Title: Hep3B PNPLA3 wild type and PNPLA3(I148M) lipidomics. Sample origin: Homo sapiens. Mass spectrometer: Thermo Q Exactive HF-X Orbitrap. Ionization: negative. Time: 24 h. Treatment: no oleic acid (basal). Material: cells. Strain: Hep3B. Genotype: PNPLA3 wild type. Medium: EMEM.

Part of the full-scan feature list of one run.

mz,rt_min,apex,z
524.3358,3.03,1.1e5,1
436.2832,3.11,1.2e5,1
666.3990,3.11,5.3e4,-
599.3205,3.12,2.0e5,1
511.3041,3.14,4.7e4,1
526.3516,3.16,1.1e5,1
494.3253,3.19,4.7e4,1
438.2991,3.20,4.7e4,1
271.2279,3.23,1.3e5,1
365.2366,3.23,3.9e4,-
466.2937,3.27,2.8e5,1
462.2991,3.27,3.9e4,1
664.4196,3.31,6.2e4,1
580.3623,3.33,5.9e4,1
492.3095,3.40,6.0e4,1
327.2328,3.48,1.6e5,1
327.1268,3.48,3.9e4,-
297.2434,3.49,4.2e4,1
555.1548,3.62,6.9e4,-
353.1425,3.65,6.0e4,1
384.9352,3.69,1.5e5,-
253.2171,3.69,6.7e4,1
368.9614,3.69,4.3e4,-
303.2329,3.81,1.4e5,1
694.4302,3.82,2.6e5,1
375.2751,3.84,8.6e4,1
443.2625,3.84,8.0e4,1
637.3529,3.94,1.0e5,-
271.0159,3.97,1.8e5,-
720.4458,3.97,8.0e4,-
555.1546,3.97,8.0e4,-
698.3200,3.97,7.8e4,-
568.1163,3.97,7.0e4,2
632.3935,3.97,4.8e4,-
636.3495,3.99,3.3e5,-
1091.7256,3.99,9.4e4,1
299.9189,3.99,8.5e4,-
514.8933,3.99,4.4e4,-
704.3368,4.00,1.0e5,-
766.3077,4.00,6.2e4,-
207.0882,4.00,4.9e4,-
572.3313,4.00,4.4e4,-
840.3106,4.00,4.3e4,-
564.4334,4.00,4.2e4,-
344.9790,4.00,4.1e4,-
329.2484,4.00,3.8e4,-
594.3419,4.02,7.4e4,-
772.3238,4.02,5.9e4,-
302.8321,4.02,4.1e4,-
834.2948,4.02,4.0e4,-
313.2383,4.03,5.4e4,-
348.9540,4.03,5.3e4,-
229.1443,4.03,4.2e4,-
401.2907,4.05,3.4e5,1
548.2970,4.05,3.4e5,1
214.4250,4.05,1.1e5,-
283.2642,4.05,1.0e5,-
1003.6733,4.05,8.3e4,1
455.2823,4.05,4.9e4,-
264.9343,4.05,4.8e4,-
429.2825,4.05,4.4e4,-
469.2780,4.06,3.4e5,1
232.9863,4.06,2.8e5,-
616.2843,4.06,6.7e4,-
610.2674,4.06,6.3e4,-
391.2620,4.06,5.5e4,-
279.2328,4.06,4.3e4,-
513.2852,4.08,4.9e4,-
407.1688,4.08,4.9e4,-
233.9303,4.08,4.3e4,-
506.3248,4.16,3.6e5,1
578.3463,4.29,5.8e4,1
582.3777,4.52,7.9e4,1
552.3671,4.78,6.3e4,-
464.3145,4.79,2.3e5,1
722.4620,4.84,3.8e4,-
554.3828,4.92,8.5e4,1
299.2591,4.92,6.2e4,1
466.3303,4.95,5.9e4,1
582.3777,4.97,1.8e5,1
494.3252,5.01,7.5e4,1
635.4165,5.18,7.4e4,1
348.9540,5.23,4.9e4,-
355.1581,5.29,1.4e5,1
400.1557,5.29,6.0e4,-
269.2122,5.29,3.8e4,-
255.2327,5.30,2.5e5,1
239.0922,5.30,4.4e4,-
482.3357,5.30,4.0e4,-
624.8681,5.30,4.0e4,-
371.1529,5.32,8.0e4,-
344.9789,5.32,4.5e4,-
744.5982,5.33,5.3e4,-
588.8975,5.33,4.2e4,-
758.5878,5.37,8.3e4,1
520.9099,5.37,8.1e4,-
582.8804,5.37,6.4e4,-
362.9415,5.37,4.0e4,-
368.9614,5.38,7.2e4,-
841.6235,5.38,4.6e4,-
576.8634,5.40,5.0e4,-
861.5925,5.41,1.8e5,-
207.0882,5.41,7.5e4,-
300.9751,5.41,6.8e4,-
210.8836,5.41,5.8e4,-
618.8514,5.41,5.0e4,-
398.1710,5.41,4.7e4,-
791.6137,5.41,4.2e4,1
243.1600,5.41,3.8e4,-
743.6354,5.43,1.1e5,-
214.4248,5.43,8.1e4,-
382.1784,5.43,6.0e4,-
333.0951,5.43,4.9e4,-
280.9829,5.43,3.8e4,-
212.9787,5.44,3.3e5,-
481.3322,5.44,1.1e5,-
264.9343,5.44,9.7e4,-
715.6129,5.44,8.6e4,1
440.8886,5.44,5.6e4,-
508.8758,5.44,5.2e4,-
288.9365,5.44,4.5e4,-
430.9291,5.44,4.2e4,-
530.8671,5.44,4.0e4,-
427.1734,5.44,4.0e4,-
735.5817,5.46,2.6e5,1
271.0159,5.46,1.8e5,-
473.2823,5.46,1.3e5,1
743.5947,5.46,1.2e5,-
294.9500,5.46,8.6e4,-
409.3110,5.46,7.3e4,-
829.5926,5.46,6.0e4,1
372.9013,5.46,4.7e4,-
650.8681,5.46,4.4e4,-
229.1442,5.46,3.8e4,-
242.1759,5.46,3.7e4,-
293.1758,5.47,1.9e5,-
811.5821,5.47,1.8e5,1
316.9476,5.47,1.7e5,-
397.1685,5.47,1.4e5,-
795.6355,5.47,1.3e5,1
514.8928,5.47,9.2e4,-
862.5943,5.47,5.4e4,-
221.1543,5.47,5.3e4,-
533.1433,5.47,4.7e4,-
766.6214,5.47,4.6e4,-
407.1686,5.47,4.6e4,-
563.5046,5.47,4.4e4,-
581.1378,5.47,4.3e4,-
550.8637,5.47,4.2e4,-
381.1738,5.49,2.3e5,-
232.9863,5.49,2.3e5,-
839.6186,5.49,1.8e5,1
742.6320,5.49,1.8e5,-
378.9182,5.49,1.4e5,-
446.9056,5.49,1.2e5,-
327.2539,5.49,1.1e5,-
452.9225,5.49,8.1e4,-
349.2360,5.49,5.0e4,-
637.4319,5.49,4.6e4,-
737.5802,5.50,9.6e4,1
310.9310,5.50,9.6e4,-
426.1714,5.50,9.5e4,-
304.9139,5.50,7.2e4,-
357.2798,5.50,7.0e4,-
385.9386,5.50,4.5e4,-
203.0597,5.50,4.1e4,-
533.2916,5.96,6.7e4,1
601.2794,5.96,3.9e4,1
622.4090,5.97,5.6e4,-
596.3934,6.04,2.0e5,1
210.9687,6.07,4.7e4,-
534.3565,6.08,1.7e5,1
508.3407,6.10,3.1e5,1
314.1122,6.11,7.4e4,-
737.5802,6.17,8.4e4,1
214.4247,6.17,3.7e4,-
760.5859,6.19,4.5e4,1
727.6483,6.19,3.8e4,-
859.5876,6.20,3.1e5,1
812.5855,6.20,5.0e4,-
715.6133,6.22,8.5e4,1
742.6321,6.23,1.3e5,-
446.3763,6.25,7.1e4,1
743.5948,6.25,6.7e4,-
811.5823,6.26,9.9e4,-
839.6190,6.26,8.4e4,1
467.2140,6.33,6.7e4,1
581.2069,6.33,5.6e4,1
407.2474,6.45,5.0e4,1
743.5949,6.53,7.7e4,1
727.6484,6.61,4.5e4,-
431.3163,6.79,4.1e4,1
548.3726,6.81,4.4e4,-
327.2904,6.82,4.7e4,-
494.3624,6.87,1.2e5,1
582.4141,6.93,7.6e4,1
839.4873,7.02,9.1e4,1
409.3110,7.10,9.2e4,-
1043.0505,7.10,5.5e4,-
857.5723,7.10,4.6e4,-
